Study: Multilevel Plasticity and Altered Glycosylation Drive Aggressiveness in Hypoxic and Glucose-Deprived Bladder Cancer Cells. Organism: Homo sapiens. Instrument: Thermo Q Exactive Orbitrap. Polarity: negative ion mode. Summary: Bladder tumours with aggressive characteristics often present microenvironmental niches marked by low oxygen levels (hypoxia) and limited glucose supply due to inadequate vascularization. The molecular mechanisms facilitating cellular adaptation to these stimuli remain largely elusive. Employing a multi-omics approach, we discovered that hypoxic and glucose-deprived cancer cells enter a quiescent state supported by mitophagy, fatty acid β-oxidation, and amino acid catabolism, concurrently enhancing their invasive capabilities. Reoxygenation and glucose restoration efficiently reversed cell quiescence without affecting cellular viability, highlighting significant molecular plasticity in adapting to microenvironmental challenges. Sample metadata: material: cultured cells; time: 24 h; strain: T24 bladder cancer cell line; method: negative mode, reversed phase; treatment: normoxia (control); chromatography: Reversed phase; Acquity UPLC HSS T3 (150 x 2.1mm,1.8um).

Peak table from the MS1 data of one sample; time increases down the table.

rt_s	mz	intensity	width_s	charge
239	137.0350	1.2e5	105	-
239	196.9264	1.2e5	285	-
239	418.8960	7.3e4	26	-
239	157.8626	6.9e4	24	-
239	456.7565	6.1e4	18	-
241	324.8582	2.3e5	223	-
241	297.8390	1.9e5	277	-
241	326.8312	1.6e5	240	-
241	324.8472	1.3e5	225	-
241	225.9093	9.6e4	118	-
241	148.9424	8.1e4	95	-
241	212.9583	7.2e4	85	-
241	171.8708	6.7e4	24	-
242	262.8596	2.3e5	231	-
242	139.9775	6.8e4	12	-
243	289.1027	3.2e5	5	-
243	105.9350	2.5e5	300	-
243	479.0234	1.8e5	5	-
243	147.9414	1.6e5	275	-
243	352.8522	1.3e5	221	-
243	685.2036	1.1e5	7	-
243	178.9695	1.0e5	86	-
243	186.8735	5.9e4	20	-
245	174.9687	9.3e4	20	-
246	353.8499	1.3e5	185	-
246	308.7707	9.2e4	140	-
246	310.9032	8.2e4	67	-
246	307.9381	7.4e4	63	-
246	226.9813	7.0e4	30	-
246	318.9078	6.9e4	20	-
247	317.8232	1.4e5	179	-
247	125.0156	1.4e5	5	-
247	178.9712	8.9e4	17	-
247	214.7964	6.4e4	18	-
249	370.8701	5.5e5	195	-
249	340.8369	4.5e5	264	-
249	399.2878	1.6e5	12	-
249	278.8542	1.5e5	236	-
249	299.8255	8.9e4	69	-
249	101.9239	7.7e4	48	-
249	152.8945	6.4e4	39	-
249	98.9549	6.1e4	18	-
250	174.9423	1.0e5	7	-
250	214.8912	9.9e4	14	-
250	178.9636	9.7e4	7	-
250	214.8617	7.8e4	7	-
250	175.9513	7.7e4	25	-
250	316.8154	7.6e4	10	-
250	372.9894	7.4e4	20	-
250	270.9131	6.4e4	20	-
250	296.8846	5.6e4	9	-
251	195.0696	2.8e5	7	-
251	123.9457	2.6e5	288	-
251	272.1877	1.9e5	7	-
251	314.8186	1.8e5	185	-
251	197.1184	1.3e5	8	-
251	79.9563	1.2e5	281	-
251	305.0835	7.5e4	7	-
252	212.9162	1.2e5	277	-
252	296.9486	7.8e4	42	-
252	332.7956	7.4e4	18	-
252	387.8429	6.6e4	26	-
252	240.8303	5.9e4	16	-
255	169.0867	1.6e5	17	-
255	188.0928	1.3e5	7	-
255	239.1295	1.1e5	12	-
255	403.8327	1.1e5	170	-
255	408.7900	1.0e5	191	-
255	227.1292	6.7e4	5	-
256	318.8923	1.8e5	271	-
256	167.1075	1.6e5	8	-
256	252.8303	1.0e5	236	-
256	328.8368	7.6e4	43	-
256	281.8559	6.8e4	13	-
256	169.8873	5.7e4	8	-
258	685.2038	2.5e5	9	1
258	289.7965	1.5e5	238	-
259	143.9009	2.6e5	332	-
259	241.9110	2.0e5	278	-
259	434.8690	1.8e5	194	-
259	518.8333	7.9e4	18	-
259	165.0405	6.9e4	12	-
260	283.8761	8.7e4	47	-
260	297.9319	7.5e4	30	-
262	241.1451	9.8e4	8	-
263	372.1355	5.0e5	6	-
263	178.9157	4.2e5	214	-
263	310.1648	4.0e5	6	-
263	388.1078	3.9e5	6	-
263	278.1538	2.9e5	6	-
263	348.1621	2.4e5	6	-
263	326.1298	2.0e5	8	-
263	472.0604	1.9e5	6	-
263	356.1579	1.3e5	5	-
263	395.0690	1.3e5	5	-
263	193.0505	1.2e5	7	-
263	171.8709	8.1e4	14	-
264	456.2384	2.7e5	7	-
264	80.9738	8.7e4	99	-
264	120.8980	8.4e4	201	-
264	178.9858	8.0e4	14	-
264	449.8487	6.6e4	8	-
265	222.9136	5.3e5	225	-
265	317.0339	3.3e5	8	-
265	301.0616	2.8e5	6	-
265	483.8083	1.2e5	183	-
265	213.9167	1.2e5	256	-
265	121.9059	9.2e4	122	-
265	308.8862	8.9e4	144	-
265	183.1025	8.8e4	9	-
265	246.9660	7.7e4	26	-
265	196.9438	7.5e4	39	-
265	187.8697	7.4e4	13	-
265	199.8943	6.2e4	25	-
265	173.9572	5.8e4	12	-
267	413.3036	4.9e5	7	-
267	188.8946	2.3e5	276	-
267	169.8737	7.1e4	31	-
267	192.9100	7.0e4	18	-
267	187.7927	6.5e4	26	-
267	294.9830	6.5e4	9	-
267	157.8626	6.4e4	14	-
268	217.8780	1.0e5	210	-
268	429.2983	7.2e4	7	-
268	134.0466	7.2e4	44	-
269	173.1180	5.5e5	8	-
269	357.0630	2.3e5	8	-
269	201.1132	8.9e4	23	-
269	299.8256	8.0e4	12	-
269	184.9503	6.8e4	58	-
271	114.9878	2.0e5	380	-
271	214.8694	1.1e5	118	-
271	296.8406	9.3e4	191	-
271	189.8700	7.4e4	8	-
271	214.9647	7.0e4	42	-
271	482.8116	5.8e4	17	-
272	376.8141	1.4e5	254	-
272	227.1293	7.8e4	11	-
272	165.9395	7.6e4	67	-
272	187.8686	7.4e4	31	-
272	316.8259	6.6e4	14	-
273	266.8861	1.4e5	279	-
273	321.8737	9.0e4	178	-
273	326.9048	7.4e4	42	-
275	152.0348	5.5e5	9	-
275	289.9386	1.0e5	369	-
275	214.7968	6.7e4	26	-
275	127.0392	5.7e4	10	-
276	491.1213	3.3e5	8	-
276	321.8903	1.9e5	271	-
276	186.8735	8.3e4	21	-
276	230.9869	7.2e4	7	-
277	318.7993	1.1e5	261	-
277	337.8926	7.5e4	105	-
277	296.8312	7.5e4	90	-
277	226.9813	7.2e4	9	-
277	318.9078	6.6e4	45	-
279	232.8795	2.1e5	319	-
279	244.1383	2.0e5	9	-
279	118.9654	1.2e5	347	-
279	534.8062	8.6e4	162	-
279	317.8809	7.3e4	29	-
279	180.8618	7.0e4	18	-
279	275.8806	6.4e4	29	-
280	187.1339	1.4e5	9	-
280	154.9469	9.8e4	401	-
280	308.7706	8.9e4	56	-
280	159.9816	7.5e4	24	-
280	389.8926	6.1e4	8	-
280	94.0037	6.0e4	30	-
281	242.9085	1.2e5	290	-
281	455.7927	7.2e4	14	-
281	324.7919	6.3e4	13	-
281	308.9356	6.2e4	11	-
281	313.8217	5.4e4	22	-
282	188.9330	5.3e5	281	-
282	287.7995	2.3e5	202	-
282	330.8082	1.5e5	269	-
282	191.9286	1.4e5	208	-
282	357.8273	1.0e5	245	-
282	369.8732	9.6e4	143	-
284	230.8825	5.5e5	330	-
284	238.9161	2.4e5	291	-
284	440.8167	1.2e5	187	-
284	214.8910	1.2e5	33	-
284	310.8953	1.1e5	157	-
284	486.7900	7.4e4	17	-
284	311.8594	6.7e4	16	-
284	296.9487	6.4e4	14	-
285	312.8555	2.4e5	204	-
285	384.8480	8.9e4	185	-
285	187.8687	7.6e4	38	-
285	316.8157	6.8e4	28	-
285	310.9319	6.5e4	14	-
285	154.9737	6.4e4	13	-
285	124.9829	6.4e4	12	-
285	296.8842	6.1e4	35	-
286	196.9211	1.6e5	266	-
286	272.8838	1.6e5	194	-
286	405.8654	1.0e5	198	-
